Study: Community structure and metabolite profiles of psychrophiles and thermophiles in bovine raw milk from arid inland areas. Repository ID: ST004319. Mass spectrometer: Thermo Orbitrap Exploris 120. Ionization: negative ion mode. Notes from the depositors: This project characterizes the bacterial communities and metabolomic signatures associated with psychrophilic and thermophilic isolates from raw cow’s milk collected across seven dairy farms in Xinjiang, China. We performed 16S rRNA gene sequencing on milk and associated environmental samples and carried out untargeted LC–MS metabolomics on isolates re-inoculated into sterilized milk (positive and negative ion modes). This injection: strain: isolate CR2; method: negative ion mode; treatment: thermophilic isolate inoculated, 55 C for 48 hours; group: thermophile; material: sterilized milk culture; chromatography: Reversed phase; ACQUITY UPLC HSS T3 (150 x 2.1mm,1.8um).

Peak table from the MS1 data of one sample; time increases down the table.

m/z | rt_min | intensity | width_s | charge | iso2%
354.027 | 5.35 | 1.8e4 | 2 | - | -
476.279 | 5.36 | 8.0e4 | 2 | - | -
327.291 | 5.36 | 7.5e4 | 17 | 1 | -
317.891 | 5.36 | 6.2e4 | 43 | - | -
275.042 | 5.36 | 6.0e4 | 3 | - | -
411.149 | 5.36 | 4.4e4 | 3 | - | -
219.123 | 5.36 | 4.0e4 | 2 | - | -
175.116 | 5.36 | 2.7e4 | 2 | - | -
330.920 | 5.36 | 2.6e4 | 20 | - | -
195.046 | 5.36 | 2.3e4 | 2 | - | -
457.370 | 5.36 | 2.1e4 | 4 | - | -
423.200 | 5.36 | 2.1e4 | 7 | - | -
421.184 | 5.36 | 1.9e4 | 9 | - | -
312.096 | 5.36 | 1.7e4 | 4 | - | -
169.015 | 5.36 | 1.5e5 | 81 | - | -
223.029 | 5.36 | 8.3e4 | 3 | - | -
411.110 | 5.36 | 4.1e4 | 2 | - | -
379.269 | 5.36 | 3.0e4 | 3 | - | -
450.137 | 5.36 | 2.4e4 | 1 | - | -
257.070 | 5.36 | 1.9e4 | 6 | - | -
397.219 | 5.36 | 1.9e4 | 4 | - | -
406.091 | 5.37 | 8.1e4 | 28 | - | -
594.965 | 5.37 | 6.5e4 | 2 | - | -
637.419 | 5.37 | 4.2e4 | 4 | - | -
299.223 | 5.37 | 3.8e4 | 9 | - | -
165.838 | 5.37 | 3.7e4 | 13 | - | -
177.041 | 5.37 | 2.3e4 | 4 | - | -
383.078 | 5.37 | 1.5e5 | 3 | 1 | -
482.261 | 5.37 | 3.2e4 | 2 | - | -
522.202 | 5.37 | 2.4e4 | 1 | - | -
446.074 | 5.37 | 2.4e4 | 2 | - | -
600.044 | 5.37 | 2.2e4 | 2 | - | -
117.929 | 5.38 | 2.4e5 | 14 | - | -
533.138 | 5.38 | 7.0e4 | 32 | - | -
849.190 | 5.38 | 6.3e4 | 4 | - | -
267.197 | 5.38 | 3.4e4 | 10 | - | -
687.387 | 5.38 | 2.6e4 | 6 | - | -
114.056 | 5.38 | 1.9e4 | 2 | - | -
151.040 | 5.38 | 1.8e4 | 3 | - | -
587.127 | 5.38 | 1.8e4 | 2 | - | -
429.250 | 5.38 | 2.9e4 | 9 | - | -
238.892 | 5.38 | 2.1e4 | 5 | - | -
143.035 | 5.38 | 2.1e4 | 4 | - | -
527.115 | 5.38 | 2.0e4 | 4 | - | -
414.201 | 5.38 | 2.0e4 | 3 | - | -
146.994 | 5.38 | 1.9e4 | 5 | - | -
242.177 | 5.38 | 1.8e4 | 8 | - | -
479.299 | 5.38 | 1.8e4 | 2 | - | -
481.258 | 5.39 | 1.2e5 | 3 | - | -
605.184 | 5.39 | 4.6e4 | 2 | - | -
393.102 | 5.39 | 1.9e4 | 3 | - | -
698.124 | 5.39 | 1.9e4 | 2 | - | -
479.019 | 5.39 | 1.9e4 | 4 | - | -
699.140 | 5.39 | 6.8e4 | 3 | - | -
635.126 | 5.39 | 4.4e4 | 3 | - | -
182.989 | 5.39 | 2.2e4 | 9 | - | -
271.120 | 5.39 | 2.1e4 | 3 | - | -
629.172 | 5.39 | 2.1e4 | 5 | - | -
164.036 | 5.39 | 2.0e4 | 6 | - | -
214.860 | 5.39 | 1.8e4 | 2 | - | -
901.097 | 5.39 | 1.7e4 | 2 | - | -
469.258 | 5.40 | 1.2e5 | 3 | 1 | -
281.046 | 5.40 | 3.2e4 | 1 | - | -
181.072 | 5.40 | 3.0e4 | 12 | - | -
701.402 | 5.40 | 2.7e4 | 2 | - | -
762.136 | 5.40 | 2.3e4 | 3 | - | -
484.210 | 5.40 | 2.2e4 | 4 | - | -
193.087 | 5.40 | 1.7e5 | 4 | 1 | -
801.172 | 5.40 | 1.2e5 | 2 | 1 | -
415.214 | 5.40 | 7.2e4 | 8 | 1 | -
419.051 | 5.40 | 4.0e4 | 26 | - | -
465.083 | 5.40 | 3.0e4 | 2 | - | -
313.072 | 5.40 | 2.8e4 | 2 | - | -
256.072 | 5.40 | 2.8e4 | 9 | - | -
315.059 | 5.40 | 2.3e4 | 3 | - | -
212.104 | 5.40 | 2.1e4 | 3 | - | -
226.072 | 5.41 | 3.8e4 | 2 | - | -
328.250 | 5.41 | 2.5e4 | 3 | - | -
393.268 | 5.41 | 2.4e4 | 6 | - | -
459.045 | 5.41 | 2.3e4 | 5 | - | -
164.072 | 5.41 | 2.2e4 | 11 | - | -
598.291 | 5.41 | 1.9e4 | 3 | - | -
971.185 | 5.41 | 3.3e4 | 3 | - | -
337.239 | 5.41 | 2.6e4 | 6 | - | -
445.170 | 5.41 | 2.1e4 | 2 | - | -
433.073 | 5.41 | 1.9e4 | 1 | - | -
383.071 | 5.42 | 1.3e5 | 3 | 1 | -
467.262 | 5.42 | 4.0e4 | 3 | - | -
588.389 | 5.42 | 3.1e4 | 2 | - | -
315.022 | 5.42 | 2.1e4 | 2 | - | -
440.243 | 5.42 | 9.7e4 | 3 | 1 | 43
393.138 | 5.42 | 3.5e4 | 3 | - | -
363.065 | 5.42 | 2.5e4 | 2 | - | -
284.268 | 5.42 | 1.9e4 | 4 | - | -
241.181 | 5.42 | 1.9e4 | 5 | - | -
343.083 | 5.43 | 1.5e5 | 3 | 1 | -
450.272 | 5.43 | 3.7e4 | 6 | - | -
534.140 | 5.43 | 3.0e4 | 5 | - | -
543.239 | 5.43 | 1.2e5 | 2 | 1 | 37
536.988 | 5.43 | 5.0e4 | 13 | - | -
